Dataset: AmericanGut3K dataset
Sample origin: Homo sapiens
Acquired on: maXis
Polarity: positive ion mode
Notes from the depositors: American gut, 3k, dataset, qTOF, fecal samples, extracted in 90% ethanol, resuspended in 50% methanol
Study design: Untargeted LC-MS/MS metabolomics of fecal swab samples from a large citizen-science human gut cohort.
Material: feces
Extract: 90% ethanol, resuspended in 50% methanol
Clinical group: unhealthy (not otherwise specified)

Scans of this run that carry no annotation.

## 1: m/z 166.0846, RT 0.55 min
84.9605 15
108.0246 8
120.0807 100
121.0862 10
124.0501 5
126.9722 7
142.9672 20

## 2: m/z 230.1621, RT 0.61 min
113.0808 63
126.0906 61
133.9725 73
207.0161 100

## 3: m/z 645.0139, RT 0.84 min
344.8698 63
352.8168 60
360.8311 75
385.2450 63
430.8595 73
458.0049 65
470.9464 80
512.8790 100
558.5460 83
622.0275 85

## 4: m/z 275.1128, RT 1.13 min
155.0770 100
161.0864 94
164.9779 50
169.9351 83
174.0156 81
187.0265 100
201.0455 53
221.9975 56
231.0886 67
250.9357 47

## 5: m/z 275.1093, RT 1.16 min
155.9038 7
173.0571 6
205.0006 6
205.0215 7
241.9735 8
248.0299 7
250.9698 6
268.9477 11
272.9157 7
275.1102 100

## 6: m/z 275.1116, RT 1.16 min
118.9229 7
201.1424 6
222.0739 7
225.0312 6
229.9924 6
231.0795 6
248.9224 7
252.9605 8
268.9099 6
275.1080 100

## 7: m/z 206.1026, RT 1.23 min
118.0677 17
143.0702 14
144.0829 15
146.0606 15
147.0636 8
149.1338 7
159.0932 11
162.0077 9
170.0564 12
188.0713 100

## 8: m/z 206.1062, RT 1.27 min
118.0661 11
130.0664 4
144.0751 5
146.0628 17
159.0929 17
170.0599 6
188.0715 100
188.9701 4
189.0757 8
190.0716 4

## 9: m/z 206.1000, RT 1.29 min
118.0662 10
130.0664 12
143.0741 7
144.0811 11
146.0609 43
147.0655 9
159.0966 10
170.0602 12
188.0705 100
189.0726 9

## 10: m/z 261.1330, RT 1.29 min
113.9993 6
133.1038 6
148.0426 6
162.0923 6
201.0663 4
211.0078 4
219.0349 5
220.9540 6
257.8792 5
261.1311 100

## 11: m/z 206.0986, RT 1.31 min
132.0802 6
143.0679 6
144.0796 10
145.0825 5
146.0613 34
159.0964 7
170.0612 6
171.0721 4
188.0714 100
189.0766 11

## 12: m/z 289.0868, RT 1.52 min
128.9868 31
147.9668 30
151.0040 29
163.9760 31
227.1986 52
231.0906 100
232.9909 27
247.9923 30
255.9654 36
279.9233 29

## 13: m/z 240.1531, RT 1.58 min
87.0423 10
89.0605 100
107.0677 8
133.0873 77
149.0582 8
177.1129 19
195.1218 33
220.8994 6
223.1227 8
240.1560 21

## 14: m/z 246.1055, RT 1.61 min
86.0961 47
116.9875 57
206.9376 48
222.9571 43
237.7936 28
246.1030 100

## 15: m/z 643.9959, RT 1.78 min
131.0858 63
169.0162 63
268.8745 63
320.8510 63
373.1328 66
538.8197 59
541.2228 71
549.9544 100
557.5242 68
587.0646 68

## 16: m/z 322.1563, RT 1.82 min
83.9306 6
110.1180 7
119.0857 5
189.0473 6
239.1051 4
290.8749 5
292.9998 5
303.1389 100
304.1415 24
322.1562 6

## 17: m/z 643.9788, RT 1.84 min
111.0411 61
301.0806 76
307.9012 56
330.3204 61
436.4570 83
451.2160 61
459.8174 83
461.8592 59
545.0402 85
560.1940 100

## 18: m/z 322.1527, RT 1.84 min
125.0643 9
141.9770 8
234.8896 7
248.9535 11
303.1405 100
304.1491 25
317.8810 7
320.1465 9
320.2069 9
322.1555 39

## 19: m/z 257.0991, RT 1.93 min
112.0841 4
145.0988 5
191.1327 6
194.8507 4
197.0876 5
226.0045 5
226.1179 4
239.1323 8
250.9371 6
257.1001 100

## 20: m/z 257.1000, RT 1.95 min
102.9733 4
152.1294 6
179.0383 5
196.0965 5
203.9654 6
213.1012 4
221.0343 9
230.2503 4
239.1523 9
257.1004 100

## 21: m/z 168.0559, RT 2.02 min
84.9602 17
102.9708 7
125.9865 16
126.0451 8
135.0470 7
139.0530 17
140.1186 6
143.9982 6
155.0445 17
168.0545 100

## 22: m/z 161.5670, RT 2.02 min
95.0251 11
100.9899 11
122.0431 9
126.0436 46
127.9716 15
135.0483 12
139.0520 100
144.1534 13
145.0157 7
148.0571 47

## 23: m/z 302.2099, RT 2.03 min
89.0593 34
133.0857 35
177.1120 13
195.1240 4
239.1493 4
283.1763 100
284.1786 26
285.1852 5
300.2009 4

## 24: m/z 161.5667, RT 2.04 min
113.0341 7
116.9834 8
119.0009 9
126.0440 31
131.9838 14
135.0504 12
137.0128 7
139.0508 100
148.0567 98
154.9110 24

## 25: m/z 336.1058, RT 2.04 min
177.0441 56
221.0715 100
225.0367 51
233.0695 96
251.0815 57
263.0528 50
279.1962 51
293.0654 50
317.1204 68
334.1127 56

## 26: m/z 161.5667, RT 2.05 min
97.1020 20
113.0388 47
114.9492 15
115.9678 15
117.0422 22
118.9754 17
126.0400 38
135.0480 16
139.0517 100
148.0546 35

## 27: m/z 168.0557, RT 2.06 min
84.9581 9
100.9973 6
126.0452 24
130.0448 6
135.0491 6
139.0525 17
148.0575 11
160.0574 6
162.0032 7
168.0564 100

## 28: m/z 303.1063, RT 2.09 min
134.0870 6
149.0239 6
177.0258 7
210.1090 9
232.0488 7
260.9526 8
285.0599 7
287.1311 6
301.1775 6
303.1053 100

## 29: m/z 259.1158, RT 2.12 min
132.0618 7
150.0962 8
166.9751 5
189.1149 9
209.0445 6
235.0472 7
250.9780 9
253.0537 11
254.9610 6
259.1168 100

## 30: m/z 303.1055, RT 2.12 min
119.0149 6
149.1350 7
186.0890 9
219.0922 6
231.0815 19
238.8731 6
239.0235 12
257.0597 11
278.9792 6
303.1059 100
